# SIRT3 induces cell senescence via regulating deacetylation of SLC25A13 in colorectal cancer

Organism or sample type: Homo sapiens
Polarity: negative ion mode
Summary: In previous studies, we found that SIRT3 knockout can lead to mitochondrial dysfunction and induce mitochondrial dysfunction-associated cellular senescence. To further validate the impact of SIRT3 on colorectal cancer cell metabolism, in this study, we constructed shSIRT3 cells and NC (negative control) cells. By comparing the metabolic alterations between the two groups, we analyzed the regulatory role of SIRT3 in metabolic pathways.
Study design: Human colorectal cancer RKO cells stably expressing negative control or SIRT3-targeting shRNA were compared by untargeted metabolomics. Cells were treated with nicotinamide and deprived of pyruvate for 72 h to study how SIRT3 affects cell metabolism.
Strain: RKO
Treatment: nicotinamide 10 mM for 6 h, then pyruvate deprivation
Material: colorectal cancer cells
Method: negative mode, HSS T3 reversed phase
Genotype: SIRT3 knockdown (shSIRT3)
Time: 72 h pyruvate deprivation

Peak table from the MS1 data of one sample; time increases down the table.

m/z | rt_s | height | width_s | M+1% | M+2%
116.033 | 487 | 1.4e6 | 508 | - | -
628.169 | 487 | 1.3e6 | 4 | 30 | -
284.064 | 487 | 8.5e5 | 3 | - | -
91.002 | 487 | 7.9e5 | 20 | - | -
289.067 | 487 | 7.8e5 | 5 | - | -
668.072 | 487 | 7.1e5 | 6 | - | -
342.104 | 487 | 6.3e5 | 4 | - | -
147.028 | 487 | 5.9e5 | 14 | - | -
629.143 | 487 | 5.8e5 | 4 | - | -
354.104 | 487 | 5.0e5 | 8 | - | -
103.002 | 487 | 5.0e5 | 9 | - | -
625.154 | 487 | 4.6e5 | 3 | - | -
571.129 | 487 | 4.4e5 | 5 | - | -
143.033 | 487 | 4.3e5 | 443 | - | -
479.144 | 487 | 4.2e5 | 3 | - | -
470.224 | 487 | 4.0e5 | 3 | - | -
681.105 | 487 | 3.8e5 | 3 | - | -
682.088 | 487 | 3.7e5 | 7 | - | -
433.567 | 487 | 3.6e5 | 3 | - | -
473.058 | 487 | 3.3e5 | 3 | - | -
659.110 | 487 | 2.8e5 | 4 | - | -
566.122 | 487 | 2.0e6 | 3 | 23 | -
495.099 | 487 | 1.9e6 | 4 | - | -
564.178 | 487 | 1.8e6 | 4 | - | -
530.083 | 487 | 1.7e6 | 4 | - | -
570.133 | 487 | 1.4e6 | 4 | - | -
358.124 | 487 | 1.2e6 | 4 | - | -
341.038 | 487 | 1.1e6 | 4 | - | -
459.117 | 487 | 1.1e6 | 4 | - | -
191.081 | 487 | 9.8e5 | 3 | - | -
305.046 | 487 | 8.2e5 | 5 | - | -
360.140 | 487 | 7.8e5 | 5 | - | -
390.080 | 487 | 6.9e5 | 4 | - | -
311.036 | 487 | 6.8e5 | 3 | - | -
474.172 | 487 | 6.5e5 | 4 | - | -
330.129 | 487 | 6.5e5 | 4 | - | -
295.092 | 487 | 6.1e5 | 3 | - | -
399.151 | 487 | 5.8e5 | 4 | - | -
495.601 | 487 | 5.4e5 | 4 | - | -
439.023 | 487 | 5.3e5 | 6 | - | -
351.058 | 487 | 5.2e5 | 5 | - | -
530.127 | 487 | 5.1e5 | 3 | - | -
342.093 | 487 | 5.0e5 | 5 | - | -
431.122 | 487 | 4.3e5 | 3 | - | -
485.063 | 487 | 3.4e5 | 5 | - | -
604.138 | 487 | 3.4e5 | 4 | - | -
650.099 | 487 | 3.3e5 | 7 | - | -
466.541 | 487 | 3.2e5 | 7 | - | -
572.145 | 487 | 3.1e5 | 4 | - | -
473.077 | 487 | 1.8e5 | 10 | - | -
117.054 | 488 | 2.2e6 | 4 | - | -
232.081 | 488 | 1.7e6 | 4 | - | -
309.111 | 488 | 1.6e6 | 4 | - | -
406.090 | 488 | 1.3e6 | 5 | - | -
376.117 | 488 | 1.3e6 | 4 | - | -
295.050 | 488 | 1.3e6 | 4 | - | -
156.065 | 488 | 1.1e6 | 7 | - | -
96.836 | 488 | 9.7e5 | 4 | - | -
294.083 | 488 | 8.2e5 | 4 | - | -
350.070 | 488 | 7.5e5 | 4 | - | -
602.123 | 488 | 6.9e5 | 4 | - | -
561.538 | 488 | 6.3e5 | 5 | 40 | -
202.107 | 488 | 6.3e5 | 4 | - | -
449.133 | 488 | 5.8e5 | 6 | - | -
279.097 | 488 | 5.6e5 | 4 | - | -
388.171 | 488 | 4.7e5 | 4 | - | -
270.145 | 488 | 4.7e5 | 4 | - | -
352.114 | 488 | 4.6e5 | 5 | - | -
242.066 | 488 | 4.1e5 | 6 | - | -
456.161 | 488 | 3.9e5 | 4 | - | -
304.060 | 488 | 3.6e5 | 15 | - | -
215.008 | 488 | 3.3e5 | 23 | - | -
308.160 | 488 | 3.2e5 | 6 | - | -
349.106 | 488 | 2.8e5 | 5 | - | -
214.071 | 489 | 2.0e6 | 4 | - | -
82.952 | 489 | 1.9e6 | 11 | - | -
330.093 | 489 | 1.2e6 | 5 | - | -
196.060 | 489 | 1.0e6 | 3 | - | -
351.004 | 489 | 9.9e5 | 4 | - | -
547.106 | 489 | 9.9e5 | 4 | - | -
489.128 | 489 | 9.8e5 | 4 | - | -
563.101 | 489 | 9.7e5 | 3 | - | -
293.113 | 489 | 8.6e5 | 3 | - | -
481.105 | 489 | 8.0e5 | 5 | - | -
328.113 | 489 | 7.5e5 | 4 | - | -
273.072 | 489 | 7.4e5 | 4 | - | -
431.074 | 489 | 7.1e5 | 4 | - | -
308.993 | 489 | 7.0e5 | 4 | - | -
84.949 | 489 | 6.8e5 | 10 | - | -
331.077 | 489 | 6.5e5 | 4 | - | -
450.117 | 489 | 6.4e5 | 5 | - | -
294.118 | 489 | 6.2e5 | 4 | - | -
198.076 | 489 | 6.1e5 | 3 | - | -
440.575 | 489 | 5.9e5 | 4 | - | -
78.957 | 489 | 5.4e5 | 9 | - | -
216.050 | 489 | 4.8e5 | 4 | - | -
452.082 | 489 | 4.3e5 | 5 | - | -
327.040 | 489 | 4.1e5 | 4 | - | -
317.134 | 489 | 3.6e5 | 7 | - | -
231.043 | 489 | 3.2e5 | 5 | - | -
